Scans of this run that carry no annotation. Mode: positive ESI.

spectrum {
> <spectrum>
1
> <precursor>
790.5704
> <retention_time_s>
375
184.0726   295
649.5167   29
758.5668   44
782.5661   949
790.5676   999
}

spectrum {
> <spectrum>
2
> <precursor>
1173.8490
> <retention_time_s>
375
184.0727   99
758.5656   265
759.5695   76
782.5642   999
783.5722   484
784.5746   37
806.5645   93
807.5748   54
808.5780   72
832.5768   29
1173.8361   66
}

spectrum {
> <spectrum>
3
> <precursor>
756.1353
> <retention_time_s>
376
125.0014   27
184.0740   999
185.0755   82
}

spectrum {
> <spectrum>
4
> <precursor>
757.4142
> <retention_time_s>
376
184.0733   999
185.0808   81
186.0729   34
502.3367   56
755.1982   55
}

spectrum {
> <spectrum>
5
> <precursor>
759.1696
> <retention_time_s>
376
86.0980   44
125.0002   101
184.0732   999
184.9621   48
185.0757   200
496.3389   35
756.1284   45
757.1350   75
}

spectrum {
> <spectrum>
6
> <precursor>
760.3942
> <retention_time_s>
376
86.0979   29
125.0000   65
184.0735   999
185.0762   539
186.0779   302
497.3422   25
498.3457   21
758.1353   148
}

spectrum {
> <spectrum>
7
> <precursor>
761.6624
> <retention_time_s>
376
124.9993   31
184.0733   999
185.0764   561
186.0778   429
187.0803   66
759.1330   87
}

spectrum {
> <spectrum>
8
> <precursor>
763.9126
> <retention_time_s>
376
184.0731   125
185.0769   79
186.0780   100
187.0783   32
579.5327   367
623.5030   999
}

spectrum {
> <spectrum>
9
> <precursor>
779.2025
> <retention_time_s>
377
184.0735   332
758.5679   999
759.5715   146
}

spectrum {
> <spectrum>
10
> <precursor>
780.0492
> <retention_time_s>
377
184.0733   634
185.0766   74
597.4837   33
721.4758   52
758.5696   833
759.5718   999
760.5747   438
761.5751   22
}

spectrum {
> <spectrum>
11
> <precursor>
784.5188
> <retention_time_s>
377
125.0000   43
184.0736   999
185.0765   424
186.0779   180
782.0511   131
}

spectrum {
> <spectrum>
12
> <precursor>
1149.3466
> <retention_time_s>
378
184.0733   71
758.5687   999
759.5717   136
780.5512   22
781.5524   23
782.5685   508
783.5750   58
1149.3397   27
}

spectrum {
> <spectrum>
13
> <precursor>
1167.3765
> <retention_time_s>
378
184.0729   98
758.5685   999
759.5717   787
760.5742   232
782.5678   426
783.5718   414
784.5770   218
}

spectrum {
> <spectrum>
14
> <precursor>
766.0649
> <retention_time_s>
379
184.0727   310
579.5336   253
580.5362   697
581.5420   196
623.5001   89
624.5057   999
625.5091   470
732.5488   25
749.5446   23
756.5522   69
758.5635   117
}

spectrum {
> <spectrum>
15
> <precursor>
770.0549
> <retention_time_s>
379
184.0727   55
579.5334   115
580.5374   999
581.5410   162
752.5524   45
758.5647   112
759.5725   78
770.0595   27
}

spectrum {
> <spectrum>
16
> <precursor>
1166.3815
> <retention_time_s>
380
184.0729   64
758.5684   999
759.5711   132
782.5690   499
783.5703   61
784.5840   21
808.5887   24
}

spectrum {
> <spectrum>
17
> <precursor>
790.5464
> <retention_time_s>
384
184.0733   999
550.3254   47
579.5344   36
605.5496   77
649.5186   611
788.0401   40
}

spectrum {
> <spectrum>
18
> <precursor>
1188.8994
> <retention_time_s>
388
184.0735   98
772.5851   30
773.5907   30
784.5869   999
785.5902   639
786.5948   95
806.5715   23
807.5697   34
808.5848   499
809.5892   272
810.5897   48
}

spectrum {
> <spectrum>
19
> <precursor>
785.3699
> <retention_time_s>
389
86.0983   37
125.0005   74
184.0738   999
184.9623   44
185.0763   382
496.3384   23
497.3410   27
602.5186   26
783.0676   201
}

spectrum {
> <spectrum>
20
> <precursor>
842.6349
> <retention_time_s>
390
184.0737   107
784.5847   999
842.6324   238
}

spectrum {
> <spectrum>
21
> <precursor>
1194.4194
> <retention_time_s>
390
184.0735   63
784.5843   999
785.5873   973
786.5899   320
787.5912   25
808.5818   35
}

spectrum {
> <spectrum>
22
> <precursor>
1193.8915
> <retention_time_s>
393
184.0733   60
758.5666   31
759.5640   26
772.5858   32
784.5839   999
785.5868   490
786.5905   46
796.5799   32
808.5847   57
809.5905   35
810.5958   69
811.6031   31
}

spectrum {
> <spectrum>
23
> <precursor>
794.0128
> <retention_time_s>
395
125.0002   29
184.0729   999
185.0760   136
652.5378   30
734.5630   27
735.5709   105
758.5695   23
773.5894   28
784.5824   325
785.5829   474
786.5880   143
}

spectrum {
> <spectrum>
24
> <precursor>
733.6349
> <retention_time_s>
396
124.9996   24
184.0736   999
185.0763   319
186.0777   125
715.6019   45
731.2621   23
}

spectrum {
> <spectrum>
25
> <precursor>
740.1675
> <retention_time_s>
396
184.0731   135
185.0762   57
313.2717   160
433.2090   26
551.4864   45
551.5112   124
599.5055   999
718.5512   68
731.6066   148
}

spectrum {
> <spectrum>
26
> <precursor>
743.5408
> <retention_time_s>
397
125.0001   21
184.0736   999
185.0768   198
503.3334   32
601.5179   33
602.5220   420
734.5687   45
735.5721   30
741.1898   57
}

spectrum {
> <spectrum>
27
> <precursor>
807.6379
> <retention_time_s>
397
184.0730   561
185.0756   41
623.5008   12
624.5026   55
748.4896   81
784.5906   14
785.5770   52
786.5898   49
787.5978   18
807.6307   999
}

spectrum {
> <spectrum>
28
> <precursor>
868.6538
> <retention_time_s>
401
184.0740   106
809.5055   22
810.5986   999
868.6480   340
}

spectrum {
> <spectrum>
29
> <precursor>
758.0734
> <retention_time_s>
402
124.9998   34
184.0734   999
739.6105   29
}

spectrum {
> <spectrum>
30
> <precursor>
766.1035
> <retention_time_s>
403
184.0727   575
185.0753   20
186.0773   34
339.2900   20
341.3047   23
577.5171   23
580.5318   58
581.5375   51
625.5172   999
707.5061   24
}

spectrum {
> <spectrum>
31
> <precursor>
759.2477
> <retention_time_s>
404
125.0000   28
184.0729   999
185.0765   175
186.0758   26
}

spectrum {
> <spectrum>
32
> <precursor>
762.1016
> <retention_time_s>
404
86.0977   34
124.9998   69
184.0727   999
185.0757   323
186.0775   47
759.1451   43
}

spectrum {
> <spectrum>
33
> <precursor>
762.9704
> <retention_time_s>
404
86.0976   29
125.0002   67
184.0730   999
185.0759   554
186.0775   275
760.1403   113
}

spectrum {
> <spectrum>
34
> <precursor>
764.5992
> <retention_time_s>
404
184.0729   106
185.0757   56
186.0775   55
187.0808   12
579.5302   105
760.5769   6
761.5828   7
762.5886   11
764.5934   999
}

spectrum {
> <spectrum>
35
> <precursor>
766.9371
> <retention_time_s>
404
184.0724   999
480.3462   27
526.3259   38
577.5139   38
581.5418   93
583.5304   37
625.5164   642
626.5154   49
707.5215   56
760.5809   32
764.1166   36
}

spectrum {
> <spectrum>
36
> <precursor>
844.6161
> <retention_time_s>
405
184.0723   191
757.6189   6
786.5958   119
834.5953   85
835.5996   126
836.6041   124
837.6124   61
844.6178   999
}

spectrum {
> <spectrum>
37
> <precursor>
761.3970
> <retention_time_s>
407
86.0974   25
124.9999   62
184.0732   999
185.0760   435
496.3371   22
497.3421   33
759.1431   171
}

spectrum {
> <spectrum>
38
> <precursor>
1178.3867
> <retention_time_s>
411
184.0739   129
758.5722   27
759.5787   25
760.5807   793
761.5842   98
782.5835   29
784.5914   28
786.5966   999
787.6012   209
788.6025   43
808.5887   21
810.5970   826
811.6026   136
1178.3727   56
}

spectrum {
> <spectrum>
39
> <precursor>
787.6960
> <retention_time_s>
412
86.0978   39
125.0001   98
184.0726   999
184.8498   46
184.8643   28
184.9617   76
185.0751   426
503.3289   25
524.3697   39
525.3729   62
604.5356   32
785.0754   293
}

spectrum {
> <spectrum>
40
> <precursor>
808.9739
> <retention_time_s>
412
146.9812   22
184.0731   999
185.0760   96
186.0769   33
603.5331   44
625.5158   158
749.5087   225
750.5049   26
786.5932   372
787.6013   803
788.6044   810
789.6080   384
790.6130   41
}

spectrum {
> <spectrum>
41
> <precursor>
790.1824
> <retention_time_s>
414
125.0001   39
184.0734   999
185.0762   384
186.0777   317
187.0805   51
775.5991   34
786.5951   55
787.5993   69
788.6019   28
}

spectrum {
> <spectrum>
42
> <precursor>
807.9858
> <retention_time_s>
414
184.0731   470
185.0753   57
786.5986   882
787.6024   999
788.6042   267
}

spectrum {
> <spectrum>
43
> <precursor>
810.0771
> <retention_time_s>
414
124.9996   47
184.0729   999
524.3688   26
807.9958   96
}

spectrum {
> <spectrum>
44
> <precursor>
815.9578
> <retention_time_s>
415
184.0729   715
185.0766   162
186.0771   145
187.0809   27
759.5651   111
786.5969   842
787.5989   391
810.6007   999
811.6022   395
}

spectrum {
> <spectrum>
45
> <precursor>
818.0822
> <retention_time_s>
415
184.0732   68
502.3283   49
506.3575   82
507.3594   30
526.3282   49
527.3321   18
603.5333   23
628.5331   18
675.9344   44
677.5513   22
786.5892   12
808.5865   16
810.6038   26
818.0720   999
}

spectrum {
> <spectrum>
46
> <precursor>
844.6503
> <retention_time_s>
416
184.0723   130
786.5974   999
}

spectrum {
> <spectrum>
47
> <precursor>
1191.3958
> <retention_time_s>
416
184.0723   65
786.5978   999
787.6026   186
808.5786   33
809.5817   29
810.5975   470
811.5984   82
1191.3837   47
}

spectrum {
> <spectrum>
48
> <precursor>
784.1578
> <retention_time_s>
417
184.0726   999
185.0754   65
761.5753   21
781.1221   21
782.0552   26
}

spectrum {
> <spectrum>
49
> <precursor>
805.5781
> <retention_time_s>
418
184.0735   44
502.2548   8
502.3288   110
504.3110   10
506.3606   84
603.5359   54
663.4360   40
663.9401   9
664.2610   12
665.4589   10
786.6014   47
787.5972   22
788.6119   8
805.5724   999
}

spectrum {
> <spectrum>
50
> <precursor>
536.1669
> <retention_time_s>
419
147.0656   60
149.0458   40
221.0841   38
223.0633   28
265.0194   20
281.0510   666
299.0614   165
326.9677   122
341.0185   87
359.0273   29
415.0393   201
503.1067   323
519.1390   255
536.1639   999
}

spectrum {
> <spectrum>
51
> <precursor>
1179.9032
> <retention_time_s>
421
184.0726   59
760.5751   26
786.5971   999
787.6032   528
788.5897   22
788.6224   51
812.5942   22
}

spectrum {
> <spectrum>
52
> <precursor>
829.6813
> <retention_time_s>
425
184.0728   242
185.0745   7
463.3226   7
769.6155   5
771.5983   6
771.6207   15
811.6663   13
812.6136   230
813.6039   14
813.6301   13
814.6265   8
829.6734   999
}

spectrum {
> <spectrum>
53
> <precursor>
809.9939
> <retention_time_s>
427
184.0733   999
626.5227   54
750.5029   53
781.6122   23
782.6034   22
786.5952   42
787.5984   76
788.6059   81
789.6099   49
791.6434   41
}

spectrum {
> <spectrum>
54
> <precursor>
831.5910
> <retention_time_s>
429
184.0720   93
506.3616   103
528.3486   116
603.5153   28
629.5511   30
678.4774   27
689.4464   25
690.2856   19
744.5800   73
773.6188   119
791.4821   19
812.6448   20
814.6054   24
831.5869   999
}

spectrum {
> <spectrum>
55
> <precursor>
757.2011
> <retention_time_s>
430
184.0722   999
615.5832   59
616.5378   29
616.5659   123
726.5228   96
}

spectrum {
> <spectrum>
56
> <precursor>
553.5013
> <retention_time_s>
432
252.2679   65
253.2713   56
264.2692   580
265.2724   619
282.2798   81
283.2826   92
505.5194   44
517.5170   165
535.5272   999
}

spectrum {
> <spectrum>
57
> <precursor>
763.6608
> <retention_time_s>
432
125.0002   48
184.0735   999
185.0763   359
511.3588   22
761.1478   119
}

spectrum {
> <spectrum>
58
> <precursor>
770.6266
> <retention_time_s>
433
184.0734   999
502.3265   39
629.5493   842
762.5996   56
768.1336   38
}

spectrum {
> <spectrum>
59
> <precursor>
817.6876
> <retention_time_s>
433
124.9954   11
184.0734   201
465.3506   38
634.5216   8
758.5106   12
758.5336   7
758.6033   11
759.5632   41
759.6371   251
761.5688   9
761.5913   29
796.6364   15
799.6658   14
817.6786   999
}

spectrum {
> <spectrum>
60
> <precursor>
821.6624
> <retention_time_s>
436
184.0729   587
185.0768   66
579.5328   26
762.5953   91
763.6004   999
788.6149   55
812.6047   28
813.6253   28
}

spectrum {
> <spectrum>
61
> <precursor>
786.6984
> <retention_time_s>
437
125.0000   37
184.0734   999
185.0764   246
768.6427   84
784.1263   56
}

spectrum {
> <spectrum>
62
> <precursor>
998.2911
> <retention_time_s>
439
184.0750   78
281.0502   38
341.0160   32
355.0721   165
371.1033   215
429.0912   138
445.1125   87
445.1296   42
503.1059   76
788.6273   45
796.6348   29
963.2487   50
963.2741   30
998.2883   999
}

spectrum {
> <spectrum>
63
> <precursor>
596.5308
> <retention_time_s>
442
299.2600   301
299.2889   25
311.2503   39
325.2705   122
337.2758   345
339.2881   53
561.4843   999
579.5011   23
579.5283   106
}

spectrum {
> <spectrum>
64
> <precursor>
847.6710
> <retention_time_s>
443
184.0736   286
185.0780   41
760.5832   83
788.6127   104
789.6165   999
}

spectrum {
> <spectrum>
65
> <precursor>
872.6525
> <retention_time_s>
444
184.0740   148
219.1738   51
220.1810   18
785.5305   28
785.5727   6
785.6451   97
799.5425   21
812.0135   7
813.5588   13
814.6313   307
855.6045   48
869.8908   10
872.6522   999
}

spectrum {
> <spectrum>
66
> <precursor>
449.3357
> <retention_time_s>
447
59.0627   453
162.9443   45
368.3386   27
410.3059   43
419.3128   182
449.3369   999
}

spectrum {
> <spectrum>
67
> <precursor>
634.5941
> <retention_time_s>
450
239.1493   44
243.2098   27
261.2201   47
263.2393   26
313.2744   66
335.2592   97
337.2715   159
339.2891   205
361.2866   22
599.5035   999
617.5169   379
634.5883   259
}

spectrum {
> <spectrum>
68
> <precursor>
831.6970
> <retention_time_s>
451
184.0733   231
465.3472   8
773.6479   191
813.6823   13
829.0236   9
831.6908   999
}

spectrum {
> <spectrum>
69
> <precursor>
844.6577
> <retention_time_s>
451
184.0729   136
369.3500   41
661.5601   70
664.6216   52
682.6300   110
784.4967   25
784.5312   24
784.5946   29
785.5476   261
786.6020   999
826.6804   29
}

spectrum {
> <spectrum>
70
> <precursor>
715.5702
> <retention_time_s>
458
262.2432   43
343.1908   33
369.3554   135
419.3185   72
419.3402   18
655.4769   67
698.4955   23
715.5615   999
}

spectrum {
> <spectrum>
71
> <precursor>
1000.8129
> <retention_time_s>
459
113.1314   26
149.0228   51
261.1572   37
279.1612   99
313.2766   174
337.1523   28
337.2731   123
339.2863   32
391.2843   627
575.4988   999
593.5135   70
610.5391   967
663.4572   32
923.6215   32
}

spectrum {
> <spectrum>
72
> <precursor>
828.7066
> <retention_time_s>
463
184.0715   352
630.6213   193
648.6171   219
648.6329   28
648.6550   29
666.6390   999
674.2662   59
768.4930   101
768.5290   31
769.5482   32
770.5900   95
810.6823   210
820.6855   122
828.7017   612
}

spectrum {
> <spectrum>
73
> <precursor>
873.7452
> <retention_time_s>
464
184.0749   112
185.0791   39
652.5983   72
776.5974   44
786.6050   37
797.6971   33
814.6890   172
815.6860   999
815.7440   43
835.6658   31
835.6967   55
873.7336   186
873.7578   34
}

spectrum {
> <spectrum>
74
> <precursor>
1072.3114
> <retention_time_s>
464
281.0543   42
341.0147   44
355.0687   198
371.0966   102
371.1137   24
429.0848   156
445.1203   123
503.1125   39
519.1426   23
664.4685   41
665.4587   31
682.4858   26
1037.2709   128
1072.3021   999
}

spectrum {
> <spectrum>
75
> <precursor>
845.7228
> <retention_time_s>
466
184.0733   162
787.6654   999
845.7184   169
}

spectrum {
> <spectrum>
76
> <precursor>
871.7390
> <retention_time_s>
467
184.0733   132
811.6573   24
813.6816   999
871.7317   139
}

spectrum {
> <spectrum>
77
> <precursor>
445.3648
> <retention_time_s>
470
69.0724   39
139.0710   101
149.1304   57
185.1187   85
207.1395   45
289.2782   53
307.2972   55
445.3666   999
}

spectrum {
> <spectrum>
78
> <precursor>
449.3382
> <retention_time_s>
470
59.0629   500
419.3170   120
449.3399   999
}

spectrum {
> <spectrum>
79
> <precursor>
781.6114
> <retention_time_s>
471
184.0772   87
203.1811   73
322.3481   74
336.3299   66
361.2735   999
362.2785   924
420.3232   594
421.3248   616
485.2861   144
495.3750   77
639.5756   63
640.5740   782
722.4769   89
763.5660   78
}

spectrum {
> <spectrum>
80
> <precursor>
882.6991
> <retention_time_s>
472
184.0724   105
464.3497   20
824.6517   999
882.7023   173
}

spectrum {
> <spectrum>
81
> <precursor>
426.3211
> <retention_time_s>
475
59.0630   14
162.9477   158
417.3173   320
426.3219   999
}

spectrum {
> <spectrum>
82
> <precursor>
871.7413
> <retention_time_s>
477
184.0742   131
811.6669   27
813.6846   999
871.7365   145
}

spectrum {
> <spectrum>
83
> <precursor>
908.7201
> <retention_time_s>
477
184.0733   94
850.6664   999
908.7076   162
}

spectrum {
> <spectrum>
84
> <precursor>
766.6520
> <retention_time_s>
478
184.0721   55
236.2377   34
250.2435   7
264.2685   110
282.2823   8
581.5262   14
586.5853   33
586.6091   8
588.6027   5
604.6028   32
604.6274   8
625.5253   20
749.5283   22
766.6567   999
}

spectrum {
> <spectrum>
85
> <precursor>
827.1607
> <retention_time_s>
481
86.0971   23
124.9989   23
184.0738   999
631.6199   32
767.6052   60
797.1163   31
797.6255   67
808.6353   27
825.0386   52
827.1571   943
}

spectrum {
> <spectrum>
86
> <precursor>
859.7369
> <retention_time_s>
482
184.0736   160
801.6829   999
859.7322   262
}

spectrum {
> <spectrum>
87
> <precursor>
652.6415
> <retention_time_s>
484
59.0631   96
263.2414   64
337.2811   130
355.2812   341
379.2841   127
379.3008   69
491.4088   78
575.4978   75
576.5699   57
617.5297   88
617.5472   127
617.5651   59
650.5164   60
652.6392   999
}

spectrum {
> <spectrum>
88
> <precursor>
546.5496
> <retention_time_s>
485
57.0770   8
89.0631   51
133.0884   24
151.0980   351
347.3189   48
367.3372   30
546.5437   999
}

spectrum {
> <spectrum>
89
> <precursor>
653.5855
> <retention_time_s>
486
59.0627   225
182.0915   14
355.2840   53
356.2716   15
379.2877   47
380.2905   31
408.3177   21
556.4425   25
576.4891   13
577.5876   13
618.5488   69
643.5381   77
653.5779   999
}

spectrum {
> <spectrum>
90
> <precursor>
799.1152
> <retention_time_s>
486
184.0717   67
264.2688   344
282.2868   35
391.2755   36
391.2896   33
588.6053   43
600.6035   99
602.6284   44
618.6157   536
619.6142   44
619.6337   33
636.6263   115
780.6681   999
781.6620   84
}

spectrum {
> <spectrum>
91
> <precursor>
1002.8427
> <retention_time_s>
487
149.0245   128
167.0307   37
261.1479   31
279.1570   94
313.2760   63
339.2924   49
381.2252   31
391.2837   999
577.5165   869
595.5293   58
612.5554   392
644.5278   32
984.7543   39
}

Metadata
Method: reversed phase LC-QTOF
Run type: pooled QC
Title: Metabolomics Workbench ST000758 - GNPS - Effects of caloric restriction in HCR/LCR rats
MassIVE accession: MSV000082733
